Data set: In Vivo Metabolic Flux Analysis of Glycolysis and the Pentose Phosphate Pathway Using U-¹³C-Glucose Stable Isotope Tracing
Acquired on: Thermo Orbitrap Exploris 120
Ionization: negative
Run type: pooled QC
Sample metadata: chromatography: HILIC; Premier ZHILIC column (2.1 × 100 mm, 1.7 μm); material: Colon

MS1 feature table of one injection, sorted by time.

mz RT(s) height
291.007 249 3.7e5
209.004 249 2.3e5
206.005 249 5.7e4
223.246 249 5.1e4
222.796 249 5.1e4
397.997 249 5.0e4
191.000 249 5.0e4
188.984 249 4.9e4
365.031 250 3.2e5
373.011 250 2.1e5
378.104 250 1.4e5
234.989 250 1.3e5
280.979 250 1.2e5
179.997 250 8.8e4
362.981 250 7.7e4
203.074 250 7.3e4
315.995 250 5.7e4
252.066 250 2.1e5
198.975 250 8.1e4
226.028 250 6.0e4
224.016 250 4.7e4
201.071 251 2.3e5
245.043 251 1.9e5
213.049 251 5.3e4
223.043 252 7.7e4
345.016 253 6.7e4
263.031 254 7.4e4
242.034 254 7.3e4
263.012 254 7.1e4
305.248 254 4.5e4
205.083 254 4.1e4
399.979 254 1.0e5
205.003 254 9.0e4
398.982 254 7.7e4
299.006 254 6.9e4
255.009 254 8.8e4
251.048 254 5.3e4
194.964 255 2.8e5
317.977 255 2.2e5
321.017 255 1.3e5
284.972 255 1.1e5
224.951 255 6.1e4
250.024 255 6.5e4
207.051 255 5.4e4
219.042 255 5.3e4
176.000 255 4.4e4
220.026 256 1.3e5
348.097 256 4.5e4
266.032 256 5.6e4
171.027 257 2.3e5
304.034 257 4.1e4
378.104 257 2.8e5
365.135 257 2.0e5
217.033 257 1.1e5
316.979 257 8.8e4
313.114 257 6.5e4
302.055 257 5.9e4
260.095 257 4.4e4
187.109 257 4.2e4
230.065 258 1.9e5
203.029 258 1.7e5
384.151 258 1.1e5
276.070 258 1.1e5
201.038 258 4.4e4
221.031 258 3.2e5
190.108 258 1.6e5
392.167 258 1.2e5
164.093 258 9.6e4
172.098 258 6.5e4
166.984 258 6.4e4
268.140 258 5.3e4
255.110 258 5.1e4
160.098 258 4.8e4
265.075 258 4.7e4
262.093 258 4.0e4
204.124 259 2.4e5
237.091 259 4.6e4
242.176 259 4.3e4
221.155 259 4.3e4
261.146 259 3.9e4
242.080 259 2.1e5
265.148 259 1.9e5
396.218 259 1.6e5
275.054 259 5.3e4
249.150 260 5.0e4
178.984 260 6.4e4
226.039 260 4.8e4
189.088 261 9.9e4
194.082 261 3.9e4
198.050 261 1.3e5
171.078 261 7.4e4
239.067 262 7.3e4
220.008 262 6.0e4
164.039 262 4.6e4
193.087 262 4.4e4
215.033 262 1.0e5
203.104 263 9.9e4
158.939 263 2.7e5
324.092 264 1.8e5
236.953 264 1.4e5
327.103 264 1.3e5
232.925 264 7.8e4
303.233 264 5.4e4
217.961 264 4.6e4
217.003 264 4.1e5
172.958 264 3.2e5
196.994 264 1.8e5
195.906 264 1.3e5
190.986 264 1.2e5
272.883 264 6.0e4
156.944 264 5.2e4
176.895 264 5.2e4
159.939 264 4.9e4
211.929 264 4.2e4
191.984 265 3.3e5
290.945 265 2.5e5
208.986 265 1.5e5
218.958 265 1.0e5
184.010 265 7.2e4
155.947 265 5.3e4
192.981 265 5.0e4
176.960 265 4.5e4
196.903 265 4.3e4
271.940 265 4.0e4
253.217 265 4.9e4
275.054 265 2.9e5
275.041 265 1.1e5
376.118 265 9.3e4
160.935 265 8.4e4
282.252 265 6.1e4
175.962 265 5.6e4
210.983 265 4.9e4
221.067 265 4.1e4
343.037 265 4.0e4
239.077 266 3.9e5
202.026 266 3.6e5
226.012 266 1.3e5
337.311 266 5.7e4
228.064 266 2.7e5
293.177 266 8.6e4
190.036 266 8.2e4
160.062 266 5.1e4
181.049 266 4.9e4
287.054 266 4.2e4
156.991 266 4.2e4
182.066 266 4.1e4
227.202 266 4.0e4
215.033 267 7.2e4
209.030 267 5.3e4
226.106 267 5.0e4
178.072 267 2.8e5
254.088 267 9.0e4
187.109 267 8.4e4
302.064 267 5.9e4
298.039 267 5.7e4
185.076 267 4.5e4
216.036 268 4.3e5
177.040 268 3.9e5
156.028 268 3.8e5
189.965 268 2.5e5
171.039 268 1.7e5
191.961 268 1.0e5
361.012 268 8.0e4
249.987 268 7.5e4
159.030 268 5.9e4
190.963 268 3.5e5
204.976 268 2.7e5
265.995 268 2.3e5
250.984 268 2.2e5
345.087 268 2.1e5
231.047 268 1.8e5
264.997 268 1.3e5
187.097 268 1.1e5
206.971 268 1.0e5
232.014 268 5.8e4
395.020 269 2.2e5
305.976 269 1.2e5
234.991 269 3.3e5
306.974 269 1.4e5
238.929 269 1.1e5
291.963 269 8.6e4
371.083 269 7.8e4
163.025 269 7.6e4
351.056 269 3.8e5
157.014 269 3.3e5
174.017 269 2.2e5
257.015 269 1.7e5
305.045 269 1.4e5
258.987 269 1.0e5
375.002 269 9.9e4
379.009 269 5.3e4
178.035 270 3.6e5
152.996 270 3.4e5
189.004 270 2.0e5
211.001 270 1.6e5
377.013 270 1.4e5
242.076 270 6.9e4
160.038 270 1.9e5
253.002 270 1.3e5
372.030 270 9.1e4
